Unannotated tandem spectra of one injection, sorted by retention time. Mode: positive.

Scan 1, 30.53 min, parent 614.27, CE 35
strong (>30%): 567.58 596.95 471.35 546.08 474.63 452.20 399.25 585.57
medium (5-30%): 581.71 539.47 176.07 497.28 556.44 597.66 386.24 560.09 401.73 415.14 479.26 516.92 269.39 595.39

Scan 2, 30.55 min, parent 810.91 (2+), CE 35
strong (>30%): 736.62 680.07
medium (5-30%): 1164.54 666.11 787.93 723.06 722.37 737.49 1221.60 1165.59 1065.46 788.66 793.22 680.92 727.76
weak (<5%): 1066.57 994.43 1222.72 793.88

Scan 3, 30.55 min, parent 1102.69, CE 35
strong (>30%): 665.33 666.39 1084.66 648.29
medium (5-30%): 647.28 1044.59 485.29 486.32 1083.63 892.49 607.29 339.37 971.57 893.49 891.45 1074.65 608.30 487.40 504.32 372.39 745.31 598.41

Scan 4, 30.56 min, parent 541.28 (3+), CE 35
strong (>30%): 736.83
medium (5-30%): 491.56 737.48 509.94 525.76 680.37

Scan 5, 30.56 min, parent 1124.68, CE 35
strong (>30%): 1066.65 1065.68
medium (5-30%): 1106.70 1105.73 994.70 995.68
weak (<5%): 1096.70 1037.70 1095.67 1038.74

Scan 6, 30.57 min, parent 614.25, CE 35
strong (>30%): 596.28 452.28 451.26 604.93 456.29 439.77 581.27 449.38 401.28 399.50 530.28 450.13
medium (5-30%): 567.06 369.36 356.32 400.31 597.13 457.14 440.51 437.13 599.24 487.14

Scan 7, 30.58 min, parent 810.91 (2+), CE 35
strong (>30%): 736.61 680.11
medium (5-30%): 788.22 722.58 1164.54 666.01 737.46 1165.57 793.56 1065.49 1221.57 727.81
weak (<5%): 680.99 1222.54 1066.47 994.47 789.02 308.22 801.74

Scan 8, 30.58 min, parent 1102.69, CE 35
strong (>30%): 665.32 666.39
medium (5-30%): 647.34 1084.56 485.33 1083.56 1043.41 648.41 486.32 892.49 607.36 1044.45 339.18
weak (<5%): 891.42 504.16 970.40 598.38 875.42 372.21 632.33 391.32 988.60

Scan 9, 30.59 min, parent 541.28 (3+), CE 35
strong (>30%): 736.83
medium (5-30%): 491.51 509.91 680.38 525.82
weak (<5%): 497.75

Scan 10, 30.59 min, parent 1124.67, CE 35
strong (>30%): 1066.69 1065.77
medium (5-30%): 1106.65 1105.70 995.65 994.71
weak (<5%): 1038.71 1096.67 1037.76

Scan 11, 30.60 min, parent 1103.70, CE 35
strong (>30%): 667.39 666.30 1085.66 1045.49 648.34
medium (5-30%): 649.42 665.34 486.24 972.58 608.34 893.45 894.47 487.33 609.26 1075.76 647.34 607.28 892.23 485.26 836.50 858.83 515.46

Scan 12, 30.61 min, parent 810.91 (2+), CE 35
strong (>30%): 736.57 679.87
medium (5-30%): 680.49 1164.56 788.05 737.42 722.53 793.21 1065.53 1165.55 665.78 727.71 1221.58
weak (<5%): 666.42 994.46 789.00 1222.55 794.15 1066.56

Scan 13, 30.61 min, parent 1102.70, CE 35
strong (>30%): 665.31 666.30 1084.60 647.30
medium (5-30%): 485.33 486.27 648.40 1044.42 1083.60 607.31 892.50 1043.51 989.49 971.57 891.57 893.39 339.27 608.46 504.26
weak (<5%): 632.41 536.36 599.28

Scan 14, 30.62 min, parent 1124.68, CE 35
strong (>30%): 1066.64 1065.66
medium (5-30%): 1106.75 1105.67 995.59 994.57
weak (<5%): 1038.71 1096.82 1037.62 1095.79

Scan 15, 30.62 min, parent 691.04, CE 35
strong (>30%): 659.32 435.45 599.74 586.20 671.98 526.06 642.13 454.72 399.01 609.36 653.37 637.18 616.22 579.49 305.08 673.14 515.33 601.65 257.11
medium (5-30%): 396.42 655.21 578.24

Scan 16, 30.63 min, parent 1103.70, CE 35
strong (>30%): 666.35 667.44 1085.69 665.34 648.36 1045.43
medium (5-30%): 486.45 893.41 485.39 647.22 649.38 487.50 1044.55 338.98 340.29 1084.91 608.30 861.28 1075.52 990.63 607.47 972.38

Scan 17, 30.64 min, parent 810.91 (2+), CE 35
strong (>30%): 736.30 736.99 679.85 788.12 680.48 1164.52
medium (5-30%): 666.10 722.51 1165.53 793.24 1065.44 1221.64 1222.65 723.12 727.62 788.97 1066.46 308.24 994.53
weak (<5%): 794.11 801.75 538.26

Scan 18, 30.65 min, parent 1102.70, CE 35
strong (>30%): 665.31 666.31
medium (5-30%): 647.29 1084.59 485.29 1044.47 486.32 1083.61 648.34 1043.44 607.25 892.48 608.43 891.42 971.42 504.26 598.37
weak (<5%): 536.24 339.22 970.47 487.26 893.48

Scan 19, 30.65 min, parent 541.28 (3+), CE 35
strong (>30%): 736.73
medium (5-30%): 737.47 491.56 510.09
weak (<5%): 680.29 526.14

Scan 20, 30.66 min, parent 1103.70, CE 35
strong (>30%): 666.35 667.34 1085.57 665.39
medium (5-30%): 648.32 1045.56 486.42 647.40 1084.68 485.36 608.45 505.49 649.25 893.55 487.30 1044.64 972.47 607.35 989.59 609.35 892.51 339.14

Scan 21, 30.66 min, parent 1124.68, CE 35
strong (>30%): 1066.62 1065.64
medium (5-30%): 1106.67 1105.66 995.65 994.59
weak (<5%): 1038.62 1096.65

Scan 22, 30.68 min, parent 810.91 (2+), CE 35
strong (>30%): 736.59 680.03
medium (5-30%): 788.06 1164.58 722.73 737.44 1165.61 1221.56 665.88 793.34 1065.54
weak (<5%): 666.58 994.51 801.58 1222.64 727.69 680.97 1066.57

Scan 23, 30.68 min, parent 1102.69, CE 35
strong (>30%): 665.36 666.32 1084.57
medium (5-30%): 647.34 648.33 1044.53 485.32 486.29 1083.58 892.41 607.34 339.13 971.61 504.39 1043.58 608.39 893.42 487.30 989.40 746.34
weak (<5%): 891.23 632.24

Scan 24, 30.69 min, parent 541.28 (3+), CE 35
strong (>30%): 736.81
medium (5-30%): 491.60 509.87 680.35 498.02 737.45
weak (<5%): 525.91

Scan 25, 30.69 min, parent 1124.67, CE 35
strong (>30%): 1066.67 1065.73
medium (5-30%): 1106.72 1105.73 995.59 994.57
weak (<5%): 1038.79 1096.71

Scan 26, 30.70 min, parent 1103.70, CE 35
strong (>30%): 666.28 667.33 1085.63 665.22 648.26
medium (5-30%): 486.25 1045.47 485.33 647.34 649.42 1084.77 893.43 892.45 990.59 487.36 1044.30 608.38 609.45 894.34 339.31 1074.65 607.27

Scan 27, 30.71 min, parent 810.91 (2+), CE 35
strong (>30%): 736.60
medium (5-30%): 679.81 680.47 1164.54 666.03 788.57 722.68 1165.57 737.47 1065.50 793.22 787.91 1221.52 801.75
weak (<5%): 1222.59 1066.52 727.80

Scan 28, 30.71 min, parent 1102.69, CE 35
strong (>30%): 666.41 665.33 1084.67 648.40 647.33
medium (5-30%): 486.24 1044.53 892.43 485.31 971.47 1083.60 339.21 608.50 893.46 487.27 664.64 607.48 633.39 1043.53 515.35
weak (<5%): 504.94 989.44

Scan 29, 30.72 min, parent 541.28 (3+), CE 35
strong (>30%): 736.86
medium (5-30%): 491.54 509.91
weak (<5%): 525.85 680.34

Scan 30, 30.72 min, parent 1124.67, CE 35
strong (>30%): 1066.64 1065.62
medium (5-30%): 1106.64 1105.61 995.73
weak (<5%): 1096.66 994.57 1038.70

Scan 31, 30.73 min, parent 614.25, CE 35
strong (>30%): 596.27 591.28 566.88
medium (5-30%): 452.27 399.27 530.64 451.24 596.96 587.63 581.13 366.97 196.22 353.19 599.27 590.43 555.48 449.33 415.40 400.59 241.36 605.02 369.25

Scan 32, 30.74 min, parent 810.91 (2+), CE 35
strong (>30%): 736.36 680.16 737.13
medium (5-30%): 1164.56 788.13 666.02 1165.61 1065.47 722.34 793.24 723.09 1221.51 727.69 994.43 1222.62 1066.53 801.75 793.88
weak (<5%): 995.50 439.30 667.00 728.54

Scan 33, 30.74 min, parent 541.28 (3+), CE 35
strong (>30%): 736.80
medium (5-30%): 491.66 509.95 737.44 525.96 498.03
weak (<5%): 680.16

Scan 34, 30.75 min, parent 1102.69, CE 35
strong (>30%): 665.29 666.32 1084.70 647.25
medium (5-30%): 485.33 486.31 648.29 1083.55 1044.51 1043.44 607.42 892.36 339.20 971.53 891.36 608.35 487.37
weak (<5%): 893.30 989.50 1074.58 357.20 505.33

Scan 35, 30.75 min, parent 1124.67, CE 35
strong (>30%): 1066.66 1065.69
medium (5-30%): 1106.66 1105.71 995.73
weak (<5%): 994.65 1096.71 1038.66 1095.70

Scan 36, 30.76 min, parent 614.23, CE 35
strong (>30%): 596.54
medium (5-30%): 448.33 451.16 566.84 452.36 581.23 457.47 539.88 595.74 590.96 604.69 284.13 590.10 242.93 371.34 555.71 456.17 567.64 401.35 402.37 600.51 399.31

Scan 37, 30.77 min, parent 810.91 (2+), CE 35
strong (>30%): 736.38 680.07 737.01
medium (5-30%): 788.18 1164.56 666.12 722.64 1165.56 793.17 1221.62 1065.40 727.74 1222.64 1066.51 994.46 681.01
weak (<5%): 788.97 1166.63 671.19 794.17 308.26 421.34

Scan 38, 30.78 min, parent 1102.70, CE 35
strong (>30%): 665.33 666.32 1084.59
medium (5-30%): 647.36 485.39 648.40 1083.56 1044.60 486.45 1043.48 892.48 607.28 608.36 971.50 339.20 989.65 893.44
weak (<5%): 598.40 1074.67 504.26 514.41 391.27

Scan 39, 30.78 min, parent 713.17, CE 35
strong (>30%): 361.12
medium (5-30%): 353.07
weak (<5%): 328.25 260.09 331.04 346.22

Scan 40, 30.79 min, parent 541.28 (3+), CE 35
strong (>30%): 736.88
medium (5-30%): 491.57 509.94 525.80 680.39

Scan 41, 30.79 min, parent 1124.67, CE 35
strong (>30%): 1066.68
medium (5-30%): 1106.82 1065.82 1106.13 995.72
weak (<5%): 1067.61 1038.79

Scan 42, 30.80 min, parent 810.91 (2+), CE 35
strong (>30%): 736.29 680.15 737.00 1164.55
medium (5-30%): 722.61 666.09 788.55 1165.55 787.83 1065.50 1221.57 793.25 727.63 794.06 1222.53 1066.59 994.43 801.67 308.27
weak (<5%): 456.31 666.93 1166.61

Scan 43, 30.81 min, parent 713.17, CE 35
strong (>30%): 361.13
medium (5-30%): 353.12
weak (<5%): 328.13 260.20 346.21

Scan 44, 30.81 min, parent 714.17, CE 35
strong (>30%): 361.14
medium (5-30%): 362.21 353.02
weak (<5%): 328.20 260.21 346.14

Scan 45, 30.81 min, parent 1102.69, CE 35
strong (>30%): 665.31 666.39 647.30
medium (5-30%): 1084.64 1083.56 485.35 648.40 1043.44 486.31 1044.47 892.47 607.31 891.45 504.35 339.26 970.57 971.54
weak (<5%): 893.41 608.33 391.17 372.24 988.59

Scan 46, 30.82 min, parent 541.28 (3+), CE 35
strong (>30%): 736.83
medium (5-30%): 491.52 509.81 526.02
weak (<5%): 680.13

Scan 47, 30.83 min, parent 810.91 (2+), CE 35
strong (>30%): 736.58 679.85
medium (5-30%): 680.52 1164.57 737.40 788.64 666.11 1165.59 787.85 722.46 723.13 793.13 1221.55 1065.57 1222.45
weak (<5%): 727.73 793.85 1066.51 801.66 994.39 671.46 456.27

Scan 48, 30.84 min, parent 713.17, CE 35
strong (>30%): 361.16
medium (5-30%): 353.14 328.14
weak (<5%): 260.18 346.24 331.20

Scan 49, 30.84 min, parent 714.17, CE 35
strong (>30%): 361.19
medium (5-30%): 362.20 353.08
weak (<5%): 260.14 346.10 328.13

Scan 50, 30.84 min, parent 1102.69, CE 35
strong (>30%): 665.32 666.34
medium (5-30%): 647.33 1083.52 485.25 1084.62 648.35 607.35 892.42 1043.35 1044.39 486.35 339.22 504.31
weak (<5%): 891.35 632.36 893.49 598.35 971.60 745.24 487.22 536.17

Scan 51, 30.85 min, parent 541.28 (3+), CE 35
strong (>30%): 736.75
medium (5-30%): 491.62 509.88 737.41 680.14 525.92
weak (<5%): 497.92

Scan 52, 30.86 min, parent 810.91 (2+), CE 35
strong (>30%): 736.61 680.09
medium (5-30%): 1164.58 666.07 793.38 787.89 788.55 722.63 1165.58 1221.58 737.46 1065.55 727.70 1222.54 681.05
weak (<5%): 308.25 1066.64 801.68

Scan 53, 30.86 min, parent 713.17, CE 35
strong (>30%): 361.16
medium (5-30%): 353.03
weak (<5%): 260.17 328.16 331.17 346.14

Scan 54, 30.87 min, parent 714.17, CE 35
strong (>30%): 361.15 362.11
medium (5-30%): 353.08 260.19
weak (<5%): 346.16 328.16 331.17

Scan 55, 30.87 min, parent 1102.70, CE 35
strong (>30%): 665.28 666.31 1084.63
medium (5-30%): 647.37 485.28 1083.68 486.27 648.42 1044.50 1043.41 607.34 892.35 339.29 504.30 608.41 891.35 971.41 487.25
weak (<5%): 893.45 834.36 1074.47 970.48

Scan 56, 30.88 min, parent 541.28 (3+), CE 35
strong (>30%): 736.90
medium (5-30%): 491.56 509.99 526.06
weak (<5%): 680.40

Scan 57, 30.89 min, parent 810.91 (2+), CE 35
strong (>30%): 736.37 737.04 679.81 680.48 1164.55
medium (5-30%): 666.07 788.57 793.19 1165.60 787.90 722.43 1065.49 1221.59 1222.53 727.71 723.18 801.74 994.54 1066.55 793.99
weak (<5%): 1166.62 308.27

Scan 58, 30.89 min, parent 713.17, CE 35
strong (>30%): 361.17
medium (5-30%): 353.05
weak (<5%): 328.17 260.13 346.09 331.10

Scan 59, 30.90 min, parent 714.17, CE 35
strong (>30%): 361.14 362.13
medium (5-30%): 353.13
weak (<5%): 346.16 345.14 331.07 328.07 260.09 354.16

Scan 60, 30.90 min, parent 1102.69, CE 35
strong (>30%): 665.26 666.31
medium (5-30%): 1084.69 647.30 485.30 1083.67 648.36 486.29 892.33 607.39 1044.47 1043.39 891.34 339.16 514.24
weak (<5%): 970.51 632.37 372.24 971.49 834.45 608.48 391.20

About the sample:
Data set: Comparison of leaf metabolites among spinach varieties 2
